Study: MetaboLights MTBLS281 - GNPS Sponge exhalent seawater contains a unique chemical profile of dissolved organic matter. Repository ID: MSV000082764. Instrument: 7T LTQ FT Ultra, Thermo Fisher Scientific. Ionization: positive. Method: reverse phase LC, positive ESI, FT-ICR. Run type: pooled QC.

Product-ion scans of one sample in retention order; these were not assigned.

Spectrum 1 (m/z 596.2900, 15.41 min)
388.9935: 9 / 416.0080: 3 / 433.2725: 8 / 451.0692: 20 / 514.9411: 5
532.1771: 4 / 533.2880: 4 / 534.0563: 5 / 535.0858: 5 / 537.2682: 4
542.0521: 6 / 543.2073: 3 / 549.9596: 6 / 552.2175: 8 / 553.4089: 4
560.2189: 11 / 561.0666: 71 / 569.0482: 3 / 577.3115: 3 / 578.1066: 46
579.0510: 100 / 587.8605: 4

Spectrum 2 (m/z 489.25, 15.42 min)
303.2302: 2 / 343.1992: 4 / 409.2904: 3 / 411.2579: 3 / 417.3229: 3
425.0596: 2 / 427.1676: 5 / 435.2260: 4 / 443.1106: 14 / 444.2515: 3
445.2849: 3 / 453.1301: 24 / 454.0446: 3 / 457.3062: 2 / 460.6841: 3
470.2451: 10 / 471.1303: 100 / 472.0648: 14 / 472.6549: 2

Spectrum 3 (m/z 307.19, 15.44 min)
179.0824: 2 / 191.0197: 2 / 200.9891: 2 / 207.2507: 2 / 209.1697: 3
218.9865: 2 / 231.0660: 7 / 233.1755: 5 / 243.0650: 5 / 245.1940: 3
247.1103: 9 / 249.0482: 7 / 251.0370: 4 / 253.2769: 2 / 261.1090: 15
263.1729: 4 / 265.0051: 3 / 271.1590: 13 / 279.1398: 4 / 288.1571: 3
289.1507: 100 / 290.0472: 4

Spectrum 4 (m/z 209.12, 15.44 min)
144.9276: 2 / 148.9265: 38 / 150.9293: 5 / 152.8184: 4 / 163.0591: 19
165.1024: 3 / 167.0603: 10 / 173.1138: 5 / 181.1769: 9 / 191.0171: 100
192.1034: 3 / 194.1578: 2 / 209.1205: 19

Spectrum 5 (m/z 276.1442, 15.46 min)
137.8330: 4 / 160.0569: 2 / 186.9953: 3 / 188.0071: 4 / 191.0069: 3
198.1622: 2 / 204.1817: 4 / 216.1735: 13 / 217.9708: 3 / 220.1079: 7
230.1283: 17 / 231.2500: 7 / 232.2122: 6 / 234.2083: 7 / 240.0626: 7
244.1328: 5 / 245.9911: 3 / 248.0357: 20 / 258.0768: 100 / 258.9971: 47

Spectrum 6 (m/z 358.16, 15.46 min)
284.2787: 3 / 295.2490: 3 / 297.2108: 2 / 298.1407: 3 / 311.9893: 3
313.2313: 5 / 314.1475: 3 / 322.0894: 5 / 323.1255: 100 / 339.2532: 10
340.0959: 29 / 341.0234: 14

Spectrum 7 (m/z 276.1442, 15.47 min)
170.9785: 5 / 173.0051: 3 / 188.9968: 3 / 193.1076: 5 / 199.1082: 7
200.9463: 3 / 203.0332: 12 / 205.1583: 4 / 213.2124: 6 / 215.0883: 6
217.0464: 18 / 219.0326: 3 / 221.0082: 4 / 223.0164: 4 / 231.0528: 19
233.2752: 7 / 235.1111: 12 / 241.0951: 17 / 249.1719: 11 / 259.0797: 100
260.0719: 5 / 262.1553: 4

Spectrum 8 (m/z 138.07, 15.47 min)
56.0541: 3 / 79.9600: 6 / 82.0266: 4 / 95.0365: 7 / 96.0397: 100
110.0112: 36 / 119.9303: 75 / 121.1515: 9 / 123.0574: 13

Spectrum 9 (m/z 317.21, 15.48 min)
189.1973: 3 / 217.1209: 2 / 229.1783: 2 / 253.1113: 4 / 257.1064: 8
259.0538: 3 / 271.0987: 13 / 273.0715: 10 / 275.1945: 3 / 281.0821: 13
289.1206: 22 / 299.1285: 100 / 300.1466: 3

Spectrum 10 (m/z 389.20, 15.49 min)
261.2585: 3 / 277.1490: 4 / 279.1123: 2 / 287.0487: 3 / 297.0995: 3
301.0987: 3 / 307.1921: 3 / 309.1529: 2 / 311.1871: 3 / 325.2487: 6
327.1705: 9 / 329.2089: 6 / 331.2260: 2 / 335.1627: 3 / 343.1676: 15
344.1764: 3 / 345.0734: 4 / 347.1797: 5 / 353.1049: 16 / 357.2129: 3
371.0999: 100 / 371.8429: 4

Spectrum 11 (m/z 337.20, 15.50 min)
151.0177: 3 / 163.1037: 2 / 207.1819: 2 / 209.1649: 4 / 235.0574: 22
249.0368: 3 / 259.0889: 4 / 261.1818: 2 / 263.1605: 2 / 273.1243: 7
275.0856: 4 / 277.0364: 7 / 283.1567: 5 / 287.1815: 3 / 291.1508: 14
293.2670: 4 / 301.1715: 19 / 305.1259: 6 / 309.2410: 6 / 319.0533: 100
319.6917: 4 / 320.2548: 7

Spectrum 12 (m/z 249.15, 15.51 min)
139.0366: 4 / 147.0500: 3 / 161.0103: 5 / 175.0360: 8 / 185.0810: 2
187.2341: 4 / 189.0519: 8 / 191.0204: 3 / 192.9877: 5 / 203.1316: 28
204.0671: 3 / 207.0604: 6 / 213.0050: 6 / 221.0906: 6 / 231.0102: 100
232.0932: 3

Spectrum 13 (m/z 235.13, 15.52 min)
125.0041: 5 / 133.0932: 4 / 137.0662: 3 / 147.1067: 4 / 148.9948: 5
151.0584: 5 / 157.0457: 4 / 159.1209: 7 / 161.0816: 11 / 163.0701: 6
165.1187: 3 / 171.1461: 5 / 173.0720: 6 / 175.0604: 28 / 177.1157: 53
179.0688: 33 / 189.0345: 31 / 191.0494: 6 / 193.0916: 13 / 199.0668: 8
207.0584: 12 / 217.1103: 100

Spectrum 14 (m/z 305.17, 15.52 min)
203.1276: 3 / 206.9914: 4 / 213.2038: 3 / 217.2097: 4 / 227.0000: 3
231.1805: 2 / 235.1894: 4 / 241.0868: 8 / 243.1706: 4 / 245.2032: 10
247.1503: 3 / 249.1022: 4 / 251.0754: 2 / 258.7382: 2 / 259.2967: 17
261.1652: 5 / 263.2444: 5 / 269.1740: 10 / 273.0667: 3 / 277.1663: 6
287.0728: 100 / 288.0355: 3

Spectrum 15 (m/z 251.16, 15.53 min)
109.0221: 2 / 118.9892: 3 / 145.0753: 3 / 153.1798: 2 / 159.0996: 2
165.0246: 2 / 173.1114: 4 / 175.0844: 4 / 176.9602: 6 / 187.0195: 3
189.2007: 3 / 191.0108: 10 / 193.0597: 2 / 195.1573: 5 / 205.0621: 12
206.0945: 2 / 209.0792: 7 / 215.1449: 7 / 223.0949: 5 / 233.0802: 100
233.9218: 2 / 242.7773: 2

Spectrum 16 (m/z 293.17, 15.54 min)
167.0738: 2 / 173.1709: 2 / 187.1951: 3 / 198.9869: 3 / 205.0983: 2
211.0662: 3 / 215.0651: 4 / 219.1533: 12 / 220.2376: 4 / 229.1534: 6
231.1971: 3 / 233.1402: 7 / 235.1664: 4 / 237.1570: 4 / 247.0690: 20
249.0419: 4 / 257.1573: 14 / 261.0606: 2 / 265.1026: 12 / 274.1398: 4
275.1747: 100 / 276.1434: 5

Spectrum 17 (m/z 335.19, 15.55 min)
201.1540: 2 / 207.0535: 4 / 253.2060: 2 / 257.0525: 2 / 261.0987: 2
263.1977: 3 / 271.2490: 8 / 273.1868: 4 / 275.1842: 4 / 277.0351: 3
281.2884: 9 / 289.1221: 18 / 290.2803: 3 / 291.1942: 2 / 299.2130: 22
303.1485: 2 / 307.0353: 4 / 317.0787: 100 / 317.9909: 2

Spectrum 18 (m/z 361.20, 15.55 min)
215.1645: 3 / 271.1859: 2 / 272.8740: 2 / 297.1240: 4 / 299.1378: 5
301.1185: 5 / 303.0899: 2 / 307.1426: 4 / 315.1423: 13 / 316.1755: 3
317.2397: 6 / 319.0325: 3 / 325.1202: 13 / 328.9951: 2 / 330.3095: 3
333.1353: 3 / 342.2524: 5 / 343.1060: 100 / 344.0008: 3

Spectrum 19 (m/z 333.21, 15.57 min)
175.0364: 2 / 215.2151: 3 / 217.0944: 3 / 233.1780: 2 / 245.2049: 2
251.1563: 2 / 255.2558: 4 / 257.0489: 2 / 261.0455: 2 / 269.0806: 7
271.0497: 6 / 273.0774: 10 / 274.9742: 4 / 287.0945: 16 / 289.1268: 7
291.1142: 4 / 297.1959: 19 / 301.1548: 4 / 303.0838: 2 / 305.0829: 5
315.1075: 100 / 316.1064: 5

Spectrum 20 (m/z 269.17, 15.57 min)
123.0016: 5 / 149.0311: 11 / 160.9333: 3 / 163.0148: 4 / 174.9769: 5
176.9889: 3 / 187.0449: 4 / 195.0272: 4 / 197.1543: 3 / 199.1986: 3
201.1436: 5 / 205.0804: 14 / 209.0249: 4 / 211.0838: 4 / 215.0621: 11
219.0827: 3 / 223.1422: 8 / 225.2484: 4 / 227.0479: 7 / 233.1102: 52
241.2199: 6 / 251.0989: 100

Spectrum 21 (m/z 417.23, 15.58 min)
243.0886: 4 / 289.1245: 4 / 290.0110: 4 / 315.1784: 3 / 317.0939: 2
327.1176: 4 / 353.2738: 7 / 354.2825: 3 / 355.0764: 7 / 357.1694: 11
358.1571: 3 / 363.1783: 4 / 371.0743: 20 / 372.2455: 6 / 373.0921: 8
381.0380: 19 / 389.1971: 7 / 399.0975: 100 / 399.9658: 13

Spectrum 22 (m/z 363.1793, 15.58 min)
235.0360: 3 / 281.1387: 2 / 283.1544: 2 / 285.1787: 3 / 289.0266: 4
291.2332: 2 / 299.1069: 9 / 301.1278: 2 / 303.0915: 4 / 309.1430: 2
317.0465: 15 / 318.2039: 3 / 319.1924: 5 / 327.1618: 17 / 335.1991: 3
344.1967: 6 / 345.1357: 100 / 346.0930: 8

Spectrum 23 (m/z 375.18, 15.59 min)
205.1380: 2 / 248.1940: 2 / 269.1544: 3 / 285.2431: 3 / 311.1798: 8
313.1406: 4 / 314.1765: 4 / 315.1458: 4 / 321.1821: 2 / 328.2450: 7
329.1336: 13 / 330.1488: 4 / 331.0713: 8 / 333.0466: 2 / 339.0150: 16
339.8344: 2 / 343.0676: 2 / 347.0190: 3 / 356.1636: 17 / 357.1278: 100
358.1099: 9

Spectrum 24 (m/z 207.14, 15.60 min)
108.9609: 9 / 110.8605: 3 / 123.0098: 14 / 133.0669: 3 / 135.0219: 4
137.1090: 7 / 147.0172: 19 / 149.0459: 9 / 151.0491: 12 / 161.0293: 17
163.0336: 5 / 164.1177: 2 / 165.0550: 37 / 166.0581: 4 / 171.1119: 5
177.0355: 2 / 179.0530: 35 / 189.0465: 100 / 190.0401: 4 / 192.0987: 6

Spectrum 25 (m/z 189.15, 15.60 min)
68.9810: 2 / 80.9943: 3 / 107.0981: 4 / 114.9209: 8 / 119.0665: 18
125.0214: 14 / 126.9741: 3 / 130.9133: 7 / 133.0420: 17 / 143.0274: 100
145.0234: 17 / 145.9764: 9 / 147.0106: 27 / 147.9725: 6 / 155.9633: 2
156.9703: 5 / 159.1335: 4 / 161.0636: 31 / 171.0087: 91 / 171.9918: 16

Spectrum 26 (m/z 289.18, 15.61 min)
134.1001: 3 / 173.0737: 3 / 175.1127: 2 / 187.0684: 4 / 189.0283: 3
205.0426: 6 / 211.0551: 5 / 213.1615: 4 / 215.0645: 5 / 219.0839: 5
225.1756: 4 / 229.1162: 10 / 230.1689: 2 / 231.1552: 14 / 233.0600: 4
243.1617: 12 / 245.1028: 5 / 247.1826: 7 / 253.2793: 10 / 260.9966: 9
271.0498: 100 / 272.1651: 4

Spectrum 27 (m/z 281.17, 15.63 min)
167.1604: 3 / 175.1239: 4 / 181.1394: 3 / 183.2270: 2 / 193.1429: 3
203.2074: 2 / 207.0465: 3 / 211.1766: 3 / 217.2711: 4 / 221.1411: 8
223.0597: 3 / 224.9925: 4 / 231.0805: 2 / 235.1193: 20 / 237.0227: 4
238.0281: 3 / 238.9331: 8 / 245.0729: 17 / 249.1691: 4 / 253.0952: 11
263.0376: 100 / 264.0422: 5

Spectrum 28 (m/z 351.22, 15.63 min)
205.1994: 2 / 223.0594: 4 / 224.0124: 2 / 247.0529: 3 / 277.1345: 4
279.0804: 3 / 287.0908: 6 / 291.1543: 6 / 292.0547: 2 / 293.1697: 2
305.0494: 14 / 306.1472: 9 / 307.0704: 5 / 307.9932: 3 / 309.2215: 4
315.1481: 21 / 318.9993: 3 / 323.2251: 6 / 332.9989: 100 / 334.0290: 15

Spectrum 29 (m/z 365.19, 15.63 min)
263.1733: 2 / 277.1634: 2 / 301.0261: 5 / 303.1100: 3 / 305.2076: 4
317.1866: 2 / 319.1779: 18 / 320.1097: 4 / 321.1747: 3 / 329.0951: 20
330.3398: 2 / 335.1128: 2 / 337.1008: 6 / 347.0137: 100 / 348.0778: 12

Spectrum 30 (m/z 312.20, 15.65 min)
223.1456: 3 / 234.2045: 3 / 236.1508: 3 / 237.0293: 5 / 247.9975: 5
249.1303: 5 / 251.0902: 4 / 252.0304: 9 / 256.2569: 3 / 265.9731: 10
267.0323: 41 / 269.1221: 13 / 269.9707: 7 / 276.1291: 18 / 277.0566: 11
280.2583: 10 / 284.1621: 16 / 289.2402: 2 / 294.0737: 100 / 294.9680: 48
304.1721: 3 / 312.1962: 24

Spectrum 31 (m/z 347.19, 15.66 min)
229.1335: 2 / 259.2820: 2 / 273.0955: 3 / 283.1545: 8 / 285.2231: 5
287.1025: 7 / 288.8608: 2 / 293.1653: 4 / 301.1338: 19 / 303.1534: 4
304.9917: 2 / 311.1147: 16 / 319.1320: 6 / 329.0865: 100 / 330.1634: 3

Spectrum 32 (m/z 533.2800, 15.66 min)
267.2256: 3 / 405.2571: 5 / 406.1364: 2 / 443.2395: 3 / 459.1005: 3
469.2376: 7 / 470.1349: 5 / 473.1500: 5 / 487.2699: 9 / 489.1055: 4
490.4342: 2 / 497.1392: 21 / 498.2072: 3 / 501.0310: 5 / 515.0792: 100
516.1224: 11

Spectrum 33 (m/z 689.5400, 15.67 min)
344.8919: 4 / 543.4287: 4 / 561.3024: 20 / 562.3962: 4 / 601.3962: 5
609.0539: 5 / 617.8640: 4 / 626.7056: 4 / 628.1201: 6 / 634.9952: 4
644.1876: 6 / 645.4213: 6 / 646.1078: 5 / 653.1770: 27 / 653.9503: 5
657.3678: 3 / 658.4622: 4 / 659.1878: 3 / 671.0909: 100 / 671.7686: 28
672.4681: 3 / 681.4376: 3

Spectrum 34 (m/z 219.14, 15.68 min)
82.9133: 7 / 109.0421: 5 / 119.0177: 12 / 122.9514: 12 / 131.1160: 9
133.0711: 8 / 135.0445: 9 / 144.9651: 7 / 148.9632: 15 / 159.0962: 35
160.8996: 19 / 163.1045: 24 / 173.1234: 39 / 175.0425: 18 / 176.0869: 31
177.0305: 48 / 183.1178: 8 / 187.1415: 7 / 191.0950: 42 / 201.0586: 100
202.0437: 14 / 203.1799: 64

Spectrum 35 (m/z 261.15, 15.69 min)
147.0240: 3 / 157.0938: 3 / 161.0117: 4 / 163.1443: 3 / 173.2225: 5
175.0403: 3 / 177.1097: 5 / 187.0325: 6 / 189.1003: 3 / 197.0327: 6
199.1222: 5 / 201.0613: 21 / 203.0184: 4 / 205.0410: 12 / 215.1587: 18
217.1872: 3 / 219.1127: 20 / 225.0677: 7 / 229.0776: 3 / 233.1319: 10
243.0722: 100 / 246.1022: 3

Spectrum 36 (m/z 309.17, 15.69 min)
181.0615: 3 / 211.0581: 2 / 221.1082: 3 / 231.0893: 3 / 233.1871: 3
235.1784: 3 / 245.1695: 7 / 247.0776: 3 / 249.0366: 6 / 251.1659: 3
253.2298: 2 / 262.1517: 4 / 263.0585: 19 / 265.0785: 7 / 266.9553: 4
272.1122: 3 / 273.1475: 20 / 277.1769: 6 / 280.9889: 9 / 290.1080: 10
291.0542: 100 / 292.0148: 9

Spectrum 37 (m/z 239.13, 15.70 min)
132.9387: 2 / 136.9119: 3 / 151.0189: 3 / 161.1230: 2 / 163.0321: 100
177.0826: 3 / 179.0732: 25 / 181.1077: 11 / 193.0925: 7 / 195.1992: 4
197.1610: 8 / 203.1315: 8 / 211.1839: 8 / 221.0561: 83 / 222.0962: 4
230.1221: 2

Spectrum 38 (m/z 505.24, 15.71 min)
377.3091: 5 / 387.2669: 2 / 405.2638: 2 / 417.1715: 3 / 425.3033: 4
433.1893: 3 / 441.1561: 4 / 442.1125: 2 / 443.3167: 3 / 444.1040: 2
445.0284: 5 / 451.1527: 4 / 459.1221: 12 / 460.0927: 7 / 461.3306: 3
469.0592: 18 / 470.0878: 5 / 473.2121: 2 / 475.2033: 3 / 477.0876: 2
487.0298: 100 / 488.0987: 11

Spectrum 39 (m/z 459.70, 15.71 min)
313.2067: 2 / 332.1285: 4 / 381.1970: 3 / 387.1160: 2 / 395.1971: 5
395.9939: 4 / 397.2932: 4 / 399.0527: 5 / 401.1933: 4 / 405.1920: 4
413.1316: 11 / 414.0887: 7 / 415.1321: 10 / 416.0692: 4 / 416.8855: 2
423.0843: 17 / 424.1550: 5 / 427.0632: 3 / 431.2429: 3 / 441.0936: 100
442.0551: 33 / 443.1441: 3

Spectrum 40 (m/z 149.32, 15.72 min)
56.9506: 2 / 79.1120: 3 / 81.0826: 6 / 93.0266: 11 / 104.9637: 13
107.0280: 65 / 108.0913: 10 / 109.0707: 4 / 119.0163: 13 / 121.0600: 100
129.1714: 5 / 131.1107: 46 / 132.0329: 5 / 133.1496: 7 / 133.8837: 16

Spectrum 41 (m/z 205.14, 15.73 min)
86.9520: 100 / 120.9439: 2 / 137.0883: 3 / 145.0406: 21 / 147.0437: 3
149.1099: 6 / 159.0718: 10 / 160.0353: 3 / 161.0833: 4 / 163.1047: 20
175.0817: 4 / 177.1018: 13 / 187.0352: 37 / 188.1303: 4

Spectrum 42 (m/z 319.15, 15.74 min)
191.0345: 2 / 203.0178: 2 / 213.0820: 6 / 222.9813: 2 / 231.2001: 5
236.9770: 3 / 239.1863: 3 / 241.1516: 4 / 245.1019: 3 / 247.1061: 3
255.0902: 12 / 257.0968: 4 / 259.0758: 6 / 263.2448: 2 / 265.1882: 6
273.0500: 15 / 275.0893: 4 / 277.0753: 2 / 283.1044: 19 / 287.0697: 3
291.2707: 3 / 301.1038: 100

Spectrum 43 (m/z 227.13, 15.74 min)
143.0068: 3 / 151.0835: 3 / 157.0573: 4 / 167.0457: 4 / 168.1181: 4
169.0497: 15 / 171.0118: 15 / 173.0476: 3 / 181.0192: 12 / 182.1303: 4
183.0741: 5 / 185.0717: 14 / 191.0597: 13 / 194.9623: 10 / 197.0510: 3
199.0893: 36 / 200.0672: 4 / 209.0916: 100 / 210.1267: 6 / 212.1913: 3
213.0280: 3 / 227.1267: 65

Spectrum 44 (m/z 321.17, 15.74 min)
207.0245: 2 / 215.1880: 3 / 233.0791: 15 / 239.1526: 2 / 243.1414: 5
244.9195: 3 / 247.1964: 2 / 257.1336: 9 / 259.1152: 5 / 261.0990: 7
265.2166: 2 / 275.1192: 15 / 277.1944: 7 / 279.1464: 4 / 285.1037: 22
289.0136: 3 / 293.0411: 6 / 303.1136: 100 / 304.1096: 3

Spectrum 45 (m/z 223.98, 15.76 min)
120.9589: 9 / 135.1100: 26 / 135.8283: 7 / 139.1732: 9 / 148.9817: 8
161.1174: 8 / 163.0326: 28 / 165.0376: 29 / 168.1744: 11 / 177.0545: 19
179.1893: 12 / 180.0214: 9 / 181.1615: 8 / 182.0770: 7 / 183.0677: 23
187.2083: 9 / 194.9124: 17 / 196.2200: 11 / 205.1111: 100 / 205.9256: 77
207.0636: 26 / 207.9727: 10

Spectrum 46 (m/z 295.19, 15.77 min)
165.0863: 2 / 199.1287: 3 / 209.2087: 4 / 217.0635: 4 / 220.9951: 4
223.0100: 2 / 231.0672: 6 / 233.0914: 2 / 235.0731: 8 / 237.0183: 4
239.0961: 3 / 241.0842: 3 / 249.1360: 14 / 250.0951: 3 / 250.9792: 3
253.0206: 4 / 259.0394: 15 / 262.9936: 4 / 267.0639: 7 / 277.0925: 100
278.0745: 7

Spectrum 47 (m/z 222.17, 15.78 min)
88.0507: 7 / 115.9508: 5 / 130.0798: 4 / 144.1886: 4 / 148.0970: 30
162.1137: 8 / 163.1165: 5 / 164.1950: 4 / 166.0993: 5 / 166.9165: 4
176.1243: 6 / 178.1379: 7 / 179.1835: 3 / 180.1140: 20 / 181.1588: 4
190.1974: 3 / 193.0470: 2 / 194.1357: 3 / 195.1563: 3 / 204.0268: 95
205.0133: 100 / 207.0945: 3

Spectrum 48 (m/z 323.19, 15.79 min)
207.0417: 3 / 235.2110: 3 / 237.1509: 3 / 245.2337: 2 / 248.9820: 3
259.2371: 5 / 263.1463: 3 / 277.1241: 15 / 278.0465: 3 / 279.2818: 3
281.0620: 3 / 281.9369: 2 / 287.1008: 11 / 291.1018: 5 / 295.0098: 5
305.1085: 100 / 306.2703: 2 / 308.1433: 3

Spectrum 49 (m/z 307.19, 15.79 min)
151.0736: 3 / 179.1792: 3 / 207.1293: 3 / 209.0108: 3 / 215.1976: 2
219.2471: 3 / 229.1235: 5 / 233.0091: 6 / 243.0834: 10 / 245.1024: 4
247.2130: 5 / 249.1369: 4 / 251.0445: 14 / 260.9602: 13 / 262.1220: 6
263.0180: 3 / 265.0294: 4 / 271.2308: 20 / 275.1006: 3 / 279.2100: 7
289.1445: 100 / 290.0093: 6

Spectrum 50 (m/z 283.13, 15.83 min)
183.1916: 2 / 211.1437: 3 / 223.1080: 11 / 227.2195: 4 / 237.1354: 30
239.0289: 4 / 241.0670: 3 / 247.1172: 9 / 255.1179: 81 / 265.1593: 100
266.0593: 3

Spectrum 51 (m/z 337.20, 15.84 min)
151.0935: 4 / 207.0424: 4 / 209.2213: 2 / 235.0759: 34 / 247.1754: 2
249.1200: 3 / 263.1557: 3 / 273.1409: 2 / 275.1372: 5 / 277.0828: 5
277.9385: 3 / 281.0912: 7 / 287.1169: 5 / 291.1019: 14 / 292.1209: 2
293.2746: 8 / 301.0578: 12 / 305.0703: 8 / 309.1182: 4 / 319.1424: 100
320.0684: 7

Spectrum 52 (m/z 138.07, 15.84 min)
82.0194: 17 / 92.0499: 4 / 95.9697: 100 / 108.9482: 14 / 110.0201: 31
111.0423: 3 / 120.0161: 69 / 120.9497: 42 / 122.9274: 4

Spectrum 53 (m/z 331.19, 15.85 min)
229.1805: 3 / 230.8921: 3 / 233.1339: 2 / 241.0804: 3 / 243.0746: 4
247.0443: 3 / 253.1674: 4 / 257.0765: 3 / 259.0627: 3 / 267.1534: 5
269.1585: 2 / 271.1012: 7 / 273.2012: 3 / 277.2682: 3 / 285.0735: 16
287.1478: 5 / 289.0991: 3 / 289.9794: 3 / 295.1605: 14 / 298.9514: 3
303.1329: 7 / 313.1156: 100

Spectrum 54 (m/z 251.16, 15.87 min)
147.1055: 2 / 149.1048: 3 / 159.1174: 3 / 163.1756: 3 / 165.0667: 3
172.9679: 5 / 176.9450: 5 / 181.0360: 3 / 187.1678: 5 / 189.2044: 4
191.0607: 10 / 193.0739: 4 / 194.9982: 6 / 205.1556: 15 / 207.1522: 3
209.1319: 15 / 215.0680: 11 / 219.1205: 3 / 221.0683: 3 / 223.1148: 7
233.0807: 100 / 234.0389: 6

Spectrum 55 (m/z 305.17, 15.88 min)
151.0106: 2 / 175.0930: 2 / 187.1677: 3 / 203.1435: 3 / 205.0718: 5
217.0882: 3 / 229.0807: 2 / 231.0668: 5 / 241.0827: 5 / 243.0771: 2
245.0603: 13 / 247.0456: 6 / 249.1925: 4 / 251.2745: 3 / 259.0929: 16
261.1365: 5 / 263.1749: 5 / 269.1298: 11 / 273.0677: 3 / 277.1005: 7
286.1680: 4 / 287.0835: 100

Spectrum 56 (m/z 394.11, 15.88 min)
262.1180: 6 / 296.0383: 4 / 314.0229: 46 / 316.2843: 4 / 329.2227: 4
330.2570: 6 / 331.0582: 14 / 332.9449: 7 / 334.2786: 9 / 338.0289: 11
340.0670: 9 / 341.2574: 4 / 348.1541: 43 / 349.1365: 26 / 350.0005: 14
358.1701: 18 / 359.1772: 16 / 362.0790: 4 / 375.2172: 17 / 376.1611: 100
377.0663: 51 / 378.0923: 5

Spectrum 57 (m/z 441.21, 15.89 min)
205.0776: 10 / 223.0738: 5 / 241.0007: 66 / 242.0252: 9 / 291.1661: 4
295.1288: 100 / 296.2032: 7 / 313.1136: 15 / 314.1359: 5 / 369.2492: 13
377.0931: 6 / 378.1451: 4 / 395.0665: 16 / 396.2561: 4 / 397.0875: 9
405.2058: 20 / 406.1154: 5 / 410.2543: 4 / 413.1824: 4 / 422.1891: 8
423.1204: 87 / 424.1548: 15

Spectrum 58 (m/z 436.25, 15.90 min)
308.1717: 6 / 309.0747: 5 / 347.1542: 11 / 354.3253: 4 / 355.2869: 6
372.2177: 4 / 373.1832: 22 / 374.2505: 11 / 376.2673: 5 / 377.2234: 4
378.1623: 5 / 383.0647: 5 / 390.1047: 21 / 391.0628: 18 / 392.1403: 7
393.1371: 7 / 399.3766: 4 / 400.0795: 17 / 401.1739: 54 / 417.2252: 17
418.1035: 100 / 419.0508: 92

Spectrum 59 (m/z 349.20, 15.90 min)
147.0748: 2 / 188.9932: 3 / 203.8962: 5 / 243.0912: 3 / 249.0114: 3
251.0229: 2 / 267.1045: 3 / 269.3011: 4 / 271.1321: 3 / 275.1149: 4
285.1987: 5 / 287.1394: 6 / 289.1666: 5 / 292.9463: 4 / 303.1439: 15
305.1944: 4 / 307.1154: 3 / 313.1769: 15 / 317.2349: 3 / 321.2601: 4
331.0194: 100 / 332.1042: 4

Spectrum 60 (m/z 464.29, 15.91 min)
201.0454: 11 / 273.1028: 11 / 399.9102: 3 / 401.1265: 100 / 401.9935: 4
404.2191: 4 / 405.2652: 3 / 410.3695: 3 / 418.2316: 7 / 419.0139: 16
420.1230: 5 / 421.3189: 4 / 427.2943: 5 / 428.0386: 6 / 428.9977: 15
432.0774: 5 / 445.2609: 15 / 446.1348: 52 / 447.0829: 34 / 455.3672: 4

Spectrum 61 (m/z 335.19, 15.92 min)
189.2440: 2 / 207.1799: 2 / 247.1595: 3 / 257.2202: 3 / 261.1248: 5
271.1760: 7 / 273.0773: 4 / 275.0938: 5 / 281.1403: 7 / 289.0584: 14
291.1187: 4 / 293.0413: 3 / 299.1416: 19 / 303.1855: 3 / 316.2205: 2
317.1050: 100 / 318.1596: 4

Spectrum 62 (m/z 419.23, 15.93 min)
265.1048: 3 / 273.1976: 2 / 291.1211: 9 / 292.0640: 2 / 327.0026: 2
337.0934: 3 / 339.0125: 2 / 341.2703: 3 / 355.3499: 7 / 357.3086: 4
359.0724: 5 / 361.1945: 3 / 365.2138: 4 / 373.1314: 13 / 374.0541: 5
375.1898: 6 / 383.0910: 18 / 387.1437: 5 / 391.1574: 4 / 400.3210: 2
401.1694: 100 / 402.1286: 14

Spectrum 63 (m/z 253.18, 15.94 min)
108.9697: 3 / 125.0566: 3 / 149.1592: 3 / 163.1484: 4 / 167.0418: 2
173.0896: 2 / 175.0354: 4 / 189.0991: 3 / 191.1645: 2 / 193.0889: 5
197.0023: 5 / 199.1689: 3 / 207.0379: 11 / 209.1384: 3 / 211.0035: 4
217.0169: 13 / 225.2002: 7 / 235.0674: 100 / 235.9635: 2
